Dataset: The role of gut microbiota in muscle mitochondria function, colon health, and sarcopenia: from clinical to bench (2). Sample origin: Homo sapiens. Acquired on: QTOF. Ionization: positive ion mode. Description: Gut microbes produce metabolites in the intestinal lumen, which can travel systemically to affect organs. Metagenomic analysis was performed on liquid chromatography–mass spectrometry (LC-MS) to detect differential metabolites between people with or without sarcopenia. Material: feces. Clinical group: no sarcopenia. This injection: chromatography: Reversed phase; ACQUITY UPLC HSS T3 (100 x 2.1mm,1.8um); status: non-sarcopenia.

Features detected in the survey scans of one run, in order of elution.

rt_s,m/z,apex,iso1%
53,180.981,6.3e2,-
53,243.016,6.3e2,-
53,319.001,6.0e2,-
53,274.967,4.9e2,-
53,74.479,4.4e2,-
53,218.186,2.7e2,-
54,91.005,1.1e3,-
54,89.108,9.7e2,-
54,130.012,9.6e2,-
54,117.102,7.4e2,-
54,333.017,7.3e2,-
54,194.962,6.8e2,-
54,137.504,4.9e2,-
54,83.494,4.5e2,-
54,167.118,7.9e2,-
54,122.500,5.7e2,-
54,304.070,3.3e2,-
54,131.154,3.3e2,-
54,104.993,3.0e2,-
55,185.165,4.6e2,-
55,160.527,5.2e2,-
55,165.054,3.0e2,-
56,98.993,1.0e3,-
56,138.000,6.5e2,-
56,51.477,6.4e2,-
56,174.124,6.1e2,-
56,69.034,3.8e2,-
56,302.244,3.6e2,-
56,351.974,3.0e2,-
56,152.071,1.4e3,-
56,169.097,1.3e3,-
56,203.150,1.2e3,-
56,320.048,9.3e2,-
56,179.964,5.7e2,-
56,159.149,5.6e2,-
56,98.497,5.4e2,-
56,242.000,4.9e2,-
56,243.134,4.1e2,-
56,230.959,3.4e2,-
56,212.053,2.6e2,-
57,223.144,8.5e2,-
57,124.039,7.5e2,-
57,219.134,6.8e2,-
57,213.123,5.7e2,-
57,88.076,4.3e2,-
57,76.076,3.3e2,-
57,255.140,3.1e2,-
57,258.097,7.5e2,-
57,266.186,4.8e2,-
57,50.973,3.8e2,-
58,222.098,1.0e3,-
58,72.045,6.1e2,-
58,229.129,5.0e2,-
58,234.047,4.2e2,-
58,183.113,4.0e2,-
58,206.165,9.4e2,-
58,216.206,8.2e2,-
58,96.045,7.0e2,-
58,301.259,6.2e2,-
58,257.149,5.2e2,-
58,116.107,5.2e2,-
58,88.040,2.9e2,-
59,201.160,1.0e3,-
59,135.091,1.2e3,-
59,110.061,1.2e3,-
59,226.191,1.0e3,-
59,209.964,9.1e2,-
59,125.071,8.3e2,-
59,65.994,7.2e2,-
59,81.045,7.1e2,-
59,270.975,5.8e2,-
59,153.101,4.4e2,-
60,144.048,1.3e3,-
60,329.988,1.2e3,-
60,61.012,1.1e3,-
60,136.087,7.5e2,-
60,83.060,4.5e2,-
60,68.050,4.1e2,-
60,62.019,3.8e2,-
60,69.070,2.9e2,-
60,150.951,5.4e2,-
60,249.979,4.5e2,-
60,141.102,4.1e2,-
60,78.014,3.9e2,-
61,144.988,1.2e3,-
61,117.055,8.5e2,-
61,98.470,3.9e2,-
61,189.160,1.3e3,-
61,104.053,7.5e2,-
61,260.197,6.7e2,-
61,231.182,5.8e2,-
61,168.100,3.6e2,-
62,340.165,5.2e2,-
62,147.169,4.1e2,-
62,91.481,2.9e2,-
63,74.061,6.5e2,-
64,491.246,1.1e3,-
65,205.118,8.4e2,-
65,187.180,7.0e2,-
66,213.159,4.7e2,-
66,173.165,8.3e2,-
66,232.130,5.6e2,-
67,87.044,1.1e3,-
67,363.155,9.0e2,-
67,246.146,5.7e2,-
67,157.133,4.1e2,-
67,262.129,9.3e2,-
67,56.050,9.1e2,-
67,158.092,8.6e2,-
67,170.081,8.5e2,-
67,187.108,5.5e2,-
67,260.160,4.9e2,-
68,237.121,1.2e3,-
68,116.071,1.1e3,-
68,152.057,1.0e3,-
68,102.055,9.8e2,-
68,91.055,7.4e2,-
68,226.108,7.0e2,-
68,119.049,6.7e2,-
68,303.155,6.1e2,-
68,159.028,6.0e2,-
68,245.113,2.8e2,-
68,123.044,1.2e3,-
68,204.087,1.2e3,-
68,324.110,8.4e2,-
68,282.120,6.2e2,-
68,147.044,6.1e2,-
68,152.071,5.7e2,-
68,190.071,5.3e2,-
68,275.124,5.1e2,-
68,217.119,4.8e2,-
68,201.124,4.4e2,-
68,325.139,4.2e2,-
68,95.049,4.0e2,-
68,269.160,3.9e2,-
68,242.103,3.5e2,-
68,116.053,3.0e2,-
69,130.050,1.1e3,-
69,212.053,1.0e3,-
69,235.118,7.3e2,-
69,147.077,5.0e2,-
69,203.175,4.9e2,-
69,200.103,3.3e2,-
69,84.045,9.6e2,-
69,148.061,8.0e2,-
69,176.073,7.2e2,-
69,186.076,6.2e2,-
69,312.094,6.1e2,-
69,375.191,5.3e2,-
69,143.119,5.1e2,-
69,184.107,4.6e2,-
69,327.079,3.9e2,-
69,305.097,3.8e2,-
70,74.060,5.8e2,-
70,178.985,3.9e2,-
70,186.123,3.4e2,-
70,267.134,3.2e2,-
70,241.154,2.9e2,-
70,77.039,8.3e2,-
70,130.087,8.1e2,-
70,428.140,5.9e2,-
70,269.111,4.4e2,-
70,148.078,4.2e2,-
70,188.074,3.7e2,-
70,245.203,3.6e2,-
70,114.056,2.7e2,-
71,261.144,1.1e3,-
71,198.074,9.5e2,-
71,334.054,6.8e2,-
71,318.081,5.1e2,-
71,144.066,5.1e2,-
71,103.123,4.6e2,-
71,213.124,4.4e2,-
71,140.070,5.6e2,-
71,248.062,5.1e2,-
71,268.026,3.9e2,-
71,241.119,3.4e2,-
71,112.112,3.1e2,-
72,176.066,7.9e2,-
72,272.123,7.1e2,-
72,308.083,6.5e2,-
72,365.190,2.5e2,-
72,98.060,1.2e3,-
72,305.055,1.2e3,-
72,248.113,7.2e2,-
72,158.082,5.1e2,-
72,376.128,4.4e2,-
72,346.081,4.4e2,-
72,323.048,3.7e2,-
72,110.061,3.0e2,-
72,158.025,2.7e2,-
73,180.065,9.2e2,-
73,233.044,6.6e2,-
73,188.092,3.5e2,-
73,144.102,3.5e2,-
73,292.101,8.1e2,-
73,151.042,6.1e2,-
73,344.133,5.1e2,-
73,253.118,3.8e2,-
73,261.181,3.3e2,-
74,233.113,1.1e3,-
74,203.175,6.0e2,-
74,275.160,4.5e2,-
74,219.049,4.1e2,-
74,69.034,3.6e2,-
74,234.087,1.4e3,-
74,221.093,5.8e2,-
74,113.994,4.7e2,-
74,104.070,3.4e2,-
74,128.070,3.4e2,-
74,167.023,3.1e2,-
75,235.991,1.2e3,-
75,206.102,6.8e2,-
75,221.027,6.3e2,-
75,283.057,5.8e2,-
75,198.160,4.6e2,-
75,202.033,4.6e2,-
75,141.989,3.6e2,-
75,98.962,3.0e2,-
75,239.021,8.5e2,-
75,190.144,8.4e2,-
75,149.046,7.9e2,-
75,228.085,5.3e2,-
75,269.093,5.3e2,-
76,245.096,1.2e3,-
76,156.980,9.3e2,-
76,259.129,7.6e2,-
76,240.086,6.8e2,-
76,124.051,5.9e2,-
76,382.149,5.1e2,-
76,244.081,4.0e2,-
76,61.011,3.4e2,-
76,245.160,9.4e2,-
76,251.074,5.4e2,-
76,339.155,5.1e2,-
76,242.110,3.5e2,-
76,206.044,3.2e2,-
77,243.134,1.3e3,-
77,246.037,1.2e3,-
77,143.082,8.0e2,-
77,269.112,5.8e2,-
77,129.066,5.0e2,-
77,168.087,4.4e2,-
77,169.097,4.1e2,-
77,217.117,3.9e2,-
77,95.061,3.6e2,-
77,82.015,3.4e2,-
77,90.056,2.9e2,-
77,318.166,2.7e2,-
77,248.113,4.9e2,-
77,267.057,4.9e2,-
77,274.141,4.1e2,-
77,225.084,4.0e2,-
77,192.018,3.8e2,-
77,178.050,3.8e2,-
77,290.106,3.7e2,-
77,284.074,3.6e2,-
77,77.039,3.6e2,-
77,434.189,3.4e2,-
77,180.102,2.6e2,-
78,185.997,1.3e3,-
78,138.092,1.1e3,-
78,308.116,1.0e3,-
78,290.207,6.1e2,-
78,103.055,5.0e2,-
78,56.966,4.7e2,-
78,151.061,4.5e2,-
78,316.137,4.5e2,-
78,225.122,4.1e2,-
78,177.993,3.9e2,-
78,302.207,3.4e2,-
78,262.092,2.4e2,-
78,173.066,6.5e2,-
78,239.102,5.9e2,-
78,385.196,4.7e2,-
78,254.161,4.0e2,-
79,152.057,1.1e3,-
79,74.060,1.1e3,-
79,241.155,4.8e2,-
79,146.136,4.1e2,-
79,284.098,6.0e2,-
79,179.964,5.8e2,-
79,240.134,4.9e2,-
79,202.107,4.5e2,-
80,189.124,4.9e2,-
80,152.070,4.6e2,-
80,156.113,4.0e2,-
80,167.056,3.2e2,-
80,177.949,3.0e2,-
80,253.118,2.8e2,-
80,311.207,5.4e2,-
80,443.209,4.4e2,-
80,189.992,3.0e2,-
80,258.992,2.8e2,-
81,428.140,5.0e2,-
81,146.060,3.8e2,-
81,318.248,3.1e2,-
81,171.981,2.7e2,-
81,347.240,7.4e2,-
81,242.112,3.2e2,-
82,237.087,5.1e2,-
82,127.123,4.0e2,-
83,88.076,4.4e2,-
83,245.096,9.0e2,-
84,126.066,5.3e2,-
84,123.055,1.1e3,-
84,272.123,3.5e2,-
85,160.107,5.4e2,-
85,213.123,3.7e2,-
85,184.028,3.5e2,-
85,289.939,3.4e2,-
86,104.070,6.5e2,-
86,267.097,5.0e2,-
86,300.003,4.7e2,-
86,225.018,4.7e2,-
86,222.097,4.6e2,-
86,352.138,4.2e2,-
86,94.041,3.2e2,-
86,239.137,6.5e2,-
86,158.081,6.3e2,-
86,164.997,5.5e2,-
86,150.055,4.6e2,-
86,240.087,2.7e2,-
87,127.050,1.3e3,-
87,375.212,4.0e2,-
87,229.118,3.8e2,-
87,232.083,3.2e2,-
87,159.077,3.0e2,-
87,239.025,2.6e2,-
87,281.062,4.5e2,-
88,218.158,1.0e3,-
88,128.071,7.2e2,-
88,130.050,7.1e2,-
88,204.087,7.0e2,-
88,276.107,6.5e2,-
88,300.144,6.2e2,-
88,170.081,4.6e2,-
88,293.114,2.9e2,-
88,181.018,4.6e2,-
88,198.061,4.4e2,-
88,259.079,4.1e2,-
88,95.061,3.7e2,-
88,274.013,3.5e2,-
89,259.049,7.5e2,-
89,173.079,5.4e2,-
89,73.084,3.9e2,-
89,259.176,4.1e2,-
89,150.077,3.7e2,-
89,181.059,3.6e2,-
89,242.187,3.1e2,-
90,228.086,4.6e2,-
90,174.149,4.4e2,-
90,268.103,3.9e2,-
90,191.122,9.3e2,-
90,310.114,4.9e2,-
90,115.952,3.2e2,-
90,190.987,3.2e2,-
90,186.076,3.1e2,-
91,127.956,2.9e2,-
92,187.087,1.2e3,24
92,428.140,3.6e2,-
92,174.051,3.4e2,-
92,159.032,2.2e2,-
92,205.969,6.5e2,-
92,287.972,4.1e2,-
92,126.999,3.4e2,-
93,245.185,9.6e2,-
93,242.113,5.4e2,-
93,246.995,5.0e2,-
93,142.954,4.3e2,-
93,283.983,3.5e2,-
93,212.129,3.1e2,-
93,180.101,2.9e2,-
93,74.932,2.7e2,-
94,125.026,4.7e2,-
94,345.202,4.4e2,-
94,194.081,4.3e2,-
94,164.070,6.4e2,-
94,290.138,4.9e2,-
94,136.924,3.9e2,-
95,166.050,8.5e2,-
95,69.995,5.9e2,-
95,159.993,4.1e2,-
95,100.973,3.6e2,-
95,183.074,6.8e2,-
95,183.112,5.9e2,-
96,100.944,5.2e2,-
96,144.102,5.1e2,-
96,153.041,4.8e2,-
96,254.066,3.8e2,-
96,120.080,3.7e2,-
96,297.107,3.3e2,-
96,107.967,2.7e2,-
96,231.134,1.2e3,-
96,142.976,1.1e3,-
96,190.107,9.5e2,-
96,267.134,8.0e2,-
96,161.092,4.5e2,-
97,289.939,5.4e2,-
97,78.023,4.4e2,-
